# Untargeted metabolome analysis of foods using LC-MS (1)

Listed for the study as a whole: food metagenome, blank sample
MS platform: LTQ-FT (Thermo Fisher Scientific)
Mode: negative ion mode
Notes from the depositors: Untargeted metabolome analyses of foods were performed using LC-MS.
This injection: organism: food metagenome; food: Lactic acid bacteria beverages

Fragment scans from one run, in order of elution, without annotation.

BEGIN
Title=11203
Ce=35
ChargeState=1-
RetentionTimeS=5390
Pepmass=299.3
mz  height
93.0  3
116.9  4
139.2  9
141.1  3
159.3  3
171.2  3
185.2  11
186.2  2
187.1  2
199.0  6
200.1  11
203.2  3
205.2  3
213.2  3
225.1  8
229.8  5
237.3  33
239.2  10
244.9  9
253.3  47
254.7  29
255.4  41
257.0  9
261.9  16
263.3  16
264.0  4
265.2  4
267.1  5
271.3  3
280.6  34
281.2  100
282.4  7
283.3  54
284.3  6
END

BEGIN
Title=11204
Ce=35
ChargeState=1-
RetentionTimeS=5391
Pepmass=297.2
mz  height
155.3  4
169.0  7
170.0  2
183.0  70
184.0  16
197.0  11
198.0  3
198.9  3
203.1  3
209.2  5
212.1  4
217.3  3
225.2  10
226.1  4
233.2  7
234.2  6
235.1  2
237.1  9
239.2  7
251.3  5
253.4  100
254.4  3
255.3  4
261.0  5
261.9  8
266.1  3
267.2  3
279.3  85
281.0  2
297.2  16
END

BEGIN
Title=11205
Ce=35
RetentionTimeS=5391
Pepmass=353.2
mz  height
183.1  2
241.4  7
259.3  12
265.0  2
277.2  3
309.3  4
311.2  3
325.5  2
335.3  100
336.2  3
337.3  14
352.8  3
END

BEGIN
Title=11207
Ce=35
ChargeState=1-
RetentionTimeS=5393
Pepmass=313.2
mz  height
113.0  4
127.1  2
165.1  2
176.8  2
183.3  4
184.0  4
185.0  13
186.1  4
197.2  14
199.4  8
201.4  4
213.3  12
238.9  3
241.4  3
246.8  3
249.1  6
251.2  67
253.3  70
254.5  4
255.3  2
265.6  3
267.4  21
269.2  36
271.0  10
277.2  13
283.3  7
295.2  100
296.6  3
297.4  8
END

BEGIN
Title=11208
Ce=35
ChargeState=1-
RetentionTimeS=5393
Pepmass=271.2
mz  height
93.0  3
157.3  2
181.2  3
183.0  2
193.4  2
195.2  3
197.3  3
203.1  4
209.3  6
211.2  8
225.1  38
227.2  30
233.3  5
235.2  10
243.2  10
251.2  4
252.2  3
253.3  100
255.2  17
END

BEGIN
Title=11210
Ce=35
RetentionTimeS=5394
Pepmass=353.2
mz  height
183.0  4
183.9  2
211.3  4
241.4  3
259.2  20
277.4  3
297.4  3
309.2  6
311.5  4
318.1  2
323.3  3
335.2  100
337.3  34
END

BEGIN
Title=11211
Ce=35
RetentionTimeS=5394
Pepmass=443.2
mz  height
128.9  5
176.1  4
179.2  6
181.1  14
217.1  4
230.9  4
259.1  6
271.3  5
293.0  17
294.1  5
299.3  11
323.4  7
335.1  7
337.2  8
353.3  72
359.4  15
362.5  14
371.3  13
375.3  7
382.4  7
383.3  10
387.4  100
388.4  22
389.5  13
393.1  8
397.2  21
398.7  27
399.3  12
400.7  16
401.4  13
407.2  15
408.4  6
423.2  5
424.5  48
425.3  58
426.5  10
END

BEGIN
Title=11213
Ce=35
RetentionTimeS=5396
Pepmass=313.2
mz  height
183.5  3
184.3  5
185.1  12
193.1  3
197.0  15
199.1  7
200.1  8
211.3  4
213.2  8
233.2  2
235.1  2
239.0  4
241.4  7
249.3  6
251.2  56
253.3  46
267.4  8
269.1  38
277.0  11
283.3  3
295.2  100
296.1  6
313.1  6
END

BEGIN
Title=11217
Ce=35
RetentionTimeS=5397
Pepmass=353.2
mz  height
183.0  3
259.2  6
309.2  4
311.3  6
317.2  5
325.2  3
335.3  100
337.3  18
END

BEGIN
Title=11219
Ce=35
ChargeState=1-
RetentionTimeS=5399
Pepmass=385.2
mz  height
305.3  100
306.4  6
367.4  10
END

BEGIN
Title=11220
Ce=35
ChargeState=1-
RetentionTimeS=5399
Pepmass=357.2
mz  height
171.1  2
215.1  2
243.2  3
271.2  3
285.3  8
295.2  3
299.4  3
313.3  6
323.3  5
327.5  2
339.3  100
340.4  3
341.3  16
END

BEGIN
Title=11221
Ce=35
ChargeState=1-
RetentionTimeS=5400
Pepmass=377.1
mz  height
161.0  7
215.0  4
221.1  3
243.0  4
261.0  3
333.1  8
334.0  2
341.2  100
344.2  3
349.5  2
358.3  8
359.2  17
360.9  3
END

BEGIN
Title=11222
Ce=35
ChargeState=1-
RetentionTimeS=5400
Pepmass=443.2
mz  height
130.7  12
150.9  6
257.4  7
259.5  16
277.5  26
293.0  43
299.1  14
311.0  10
313.3  28
315.2  12
335.3  6
337.3  27
339.2  10
353.2  67
355.6  12
357.4  6
369.0  17
381.4  22
383.4  21
387.5  100
388.5  22
389.4  12
397.6  27
398.4  18
399.3  44
403.3  16
405.3  9
406.6  13
407.3  37
413.3  6
415.7  6
416.4  6
424.6  64
425.4  85
426.3  26
427.4  11
END

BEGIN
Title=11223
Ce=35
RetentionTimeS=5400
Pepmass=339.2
mz  height
183.0  43
184.0  11
197.1  4
198.1  4
225.1  4
226.2  4
239.1  3
240.2  2
254.1  2
259.3  2
271.2  5
275.9  5
277.2  10
295.2  19
303.4  4
309.3  2
310.3  3
311.2  4
319.1  2
321.2  100
323.3  44
339.1  6
END

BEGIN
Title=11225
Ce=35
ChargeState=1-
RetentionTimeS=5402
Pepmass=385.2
mz  height
305.3  100
367.2  8
END

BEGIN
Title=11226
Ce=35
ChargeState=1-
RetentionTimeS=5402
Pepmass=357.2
mz  height
243.3  2
269.4  2
285.2  3
298.6  2
299.3  6
313.3  5
315.3  2
323.4  4
325.2  2
339.3  100
340.6  5
341.4  16
END

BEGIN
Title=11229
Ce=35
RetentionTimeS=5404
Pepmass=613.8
mz  height
213.1  19
279.4  57
283.2  20
305.1  15
341.2  49
359.1  72
439.7  28
489.5  14
493.4  40
510.0  68
517.3  65
525.2  14
526.4  18
528.4  31
529.2  47
530.4  48
534.9  23
538.9  64
540.7  34
545.7  42
551.6  17
559.5  23
567.3  36
569.0  46
575.3  60
577.4  61
579.2  73
595.0  92
595.9  100
613.7  12
END

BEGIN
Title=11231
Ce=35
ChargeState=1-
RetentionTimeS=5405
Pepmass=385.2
mz  height
305.2  100
341.1  2
367.2  8
END

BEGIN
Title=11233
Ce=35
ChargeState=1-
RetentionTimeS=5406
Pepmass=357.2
mz  height
171.2  2
187.1  2
229.2  3
243.2  5
257.2  3
263.2  4
271.3  3
281.3  2
285.3  6
297.3  4
299.3  8
311.2  3
313.3  4
315.4  10
321.3  3
323.3  10
339.3  100
341.2  23
END

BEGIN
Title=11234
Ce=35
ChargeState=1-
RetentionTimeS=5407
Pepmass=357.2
mz  height
315.2  2
341.2  100
343.3  4
END

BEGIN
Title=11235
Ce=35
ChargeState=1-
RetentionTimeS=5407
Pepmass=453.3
mz  height
201.1  4
337.2  2
407.3  100
409.7  3
417.2  2
435.1  19
END

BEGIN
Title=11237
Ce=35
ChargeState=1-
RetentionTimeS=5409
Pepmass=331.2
mz  height
243.2  2
251.2  10
253.3  7
255.3  2
261.2  4
268.0  2
285.1  2
287.1  9
301.1  4
313.2  100
END

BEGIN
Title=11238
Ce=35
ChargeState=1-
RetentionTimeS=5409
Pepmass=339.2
mz  height
154.9  2
170.0  3
171.2  3
183.0  87
184.1  11
197.1  7
211.1  2
224.8  3
239.2  8
251.3  2
271.6  3
275.5  8
277.5  2
285.2  2
293.2  2
295.2  6
311.5  6
321.2  100
321.9  6
323.3  38
324.4  2
339.3  6
END

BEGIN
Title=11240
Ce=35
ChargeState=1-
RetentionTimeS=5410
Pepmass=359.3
mz  height
341.4  100
343.3  3
END

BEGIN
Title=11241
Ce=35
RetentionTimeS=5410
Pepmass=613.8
mz  height
235.3  16
246.0  35
265.3  22
284.2  24
314.5  38
325.1  21
332.0  18
339.0  17
341.1  78
353.3  19
389.3  27
397.3  36
424.3  23
425.3  43
426.3  24
462.5  17
481.4  38
507.7  26
525.4  36
538.7  53
540.2  23
550.1  67
553.0  39
557.3  17
567.3  69
568.0  29
569.4  82
576.9  19
578.6  16
581.5  60
592.3  17
593.4  19
595.2  100
596.0  27
596.6  17
599.4  25
END

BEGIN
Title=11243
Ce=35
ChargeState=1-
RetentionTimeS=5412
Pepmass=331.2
mz  height
187.3  3
205.1  3
242.4  2
251.3  18
253.3  7
268.2  6
271.2  4
273.1  3
275.1  4
285.1  9
295.3  8
310.9  3
313.3  100
END

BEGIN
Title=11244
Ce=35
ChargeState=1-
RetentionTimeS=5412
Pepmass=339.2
mz  height
183.0  53
184.1  10
197.0  2
209.2  2
225.2  5
240.3  3
251.2  3
271.2  4
275.4  4
283.3  7
285.1  2
292.8  7
295.1  8
311.4  4
319.3  2
321.3  100
322.3  4
323.3  36
324.1  2
339.4  2
END

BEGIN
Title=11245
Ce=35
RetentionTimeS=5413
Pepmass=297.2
mz  height
169.1  15
171.1  2
183.0  39
184.0  7
185.2  67
197.1  7
197.9  5
199.1  2
209.0  5
213.4  2
225.1  6
227.2  5
229.4  3
233.5  2
237.2  8
251.2  3
253.3  69
260.5  5
261.1  4
262.0  8
279.2  100
280.1  4
297.3  4
END

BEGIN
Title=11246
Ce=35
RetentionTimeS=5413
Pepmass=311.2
mz  height
170.0  4
183.0  100
184.0  11
197.0  6
198.1  5
211.0  2
212.2  4
225.2  4
239.3  2
247.3  6
248.5  4
249.3  25
251.2  2
254.0  2
267.2  12
292.4  4
293.3  48
295.2  4
311.2  13
END

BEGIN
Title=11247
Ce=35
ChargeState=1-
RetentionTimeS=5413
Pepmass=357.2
mz  height
341.3  100
343.3  8
END

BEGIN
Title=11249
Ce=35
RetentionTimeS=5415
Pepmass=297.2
mz  height
169.1  6
170.1  2
171.1  4
183.0  23
184.0  5
185.1  100
197.2  5
198.0  5
225.2  5
233.4  3
239.3  2
251.4  3
253.2  28
261.8  5
269.3  2
279.2  76
END

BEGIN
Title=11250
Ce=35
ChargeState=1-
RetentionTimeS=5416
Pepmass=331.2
mz  height
179.2  3
235.2  4
251.3  12
253.4  8
257.0  2
267.2  3
268.2  4
269.2  3
285.3  3
287.6  4
295.3  7
312.7  14
313.3  100
314.0  2
END

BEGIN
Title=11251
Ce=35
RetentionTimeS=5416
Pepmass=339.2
mz  height
170.0  8
183.1  66
184.2  10
197.0  5
225.2  2
245.3  7
253.2  3
271.2  3
275.4  3
277.5  2
293.1  6
295.1  17
303.4  3
311.4  7
319.4  4
321.2  100
321.9  5
323.3  31
339.4  4
END

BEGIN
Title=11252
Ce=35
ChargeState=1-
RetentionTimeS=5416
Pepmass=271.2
mz  height
93.0  3
97.0  3
153.1  5
177.3  4
197.4  5
198.8  2
209.1  21
211.0  6
213.1  7
225.2  80
227.0  28
235.3  20
239.0  2
243.2  10
251.5  3
253.1  100
254.0  3
255.2  8
END

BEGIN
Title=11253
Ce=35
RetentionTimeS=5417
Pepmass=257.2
mz  height
92.9  3
100.0  3
153.1  4
163.1  3
167.2  3
171.0  2
172.9  3
195.2  15
197.3  17
199.0  13
211.2  37
213.1  49
215.2  3
220.9  19
229.2  10
239.2  100
241.2  29
END

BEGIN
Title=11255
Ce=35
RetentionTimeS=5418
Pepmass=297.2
mz  height
169.1  3
183.0  14
184.1  3
185.1  100
197.1  3
251.3  3
253.3  19
279.3  55
END

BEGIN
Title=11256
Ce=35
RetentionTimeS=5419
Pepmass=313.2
mz  height
129.2  2
177.0  3
184.1  5
185.1  17
199.1  10
211.2  2
213.3  4
219.3  5
235.4  3
239.2  2
241.3  4
249.3  4
251.3  50
253.3  66
255.2  3
258.8  4
265.3  3
267.3  12
268.1  2
269.1  31
270.0  3
275.3  4
277.2  13
281.1  3
283.0  9
285.1  2
285.8  4
295.2  100
296.1  6
297.2  5
END

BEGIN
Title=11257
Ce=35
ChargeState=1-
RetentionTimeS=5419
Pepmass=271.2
mz  height
130.0  2
139.2  3
178.0  3
183.0  2
199.9  3
203.1  2
209.4  5
211.1  7
213.4  10
225.3  53
227.0  8
235.2  16
253.2  100
255.2  14
256.6  7
END

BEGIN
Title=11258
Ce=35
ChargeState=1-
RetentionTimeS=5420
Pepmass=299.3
mz  height
93.2  3
115.0  2
116.0  5
142.2  10
170.9  4
181.4  3
183.3  4
185.1  34
186.1  28
187.3  5
206.9  2
211.1  3
213.3  2
218.2  2
227.3  9
235.4  3
237.2  33
239.3  5
245.1  7
253.3  24
254.3  20
255.3  65
256.1  5
257.2  4
262.2  5
263.6  17
267.4  10
269.5  5
271.4  4
280.4  34
281.3  100
282.1  11
283.1  37
END

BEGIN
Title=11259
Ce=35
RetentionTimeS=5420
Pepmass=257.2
mz  height
86.8  3
139.0  3
148.9  4
153.2  4
157.1  3
158.9  6
175.1  2
181.2  3
183.2  2
185.0  5
195.2  13
199.1  3
209.4  4
211.2  34
213.2  32
214.5  2
218.8  3
220.9  38
225.2  3
229.2  3
237.1  14
239.2  100
241.1  36
241.9  2
242.8  4
END
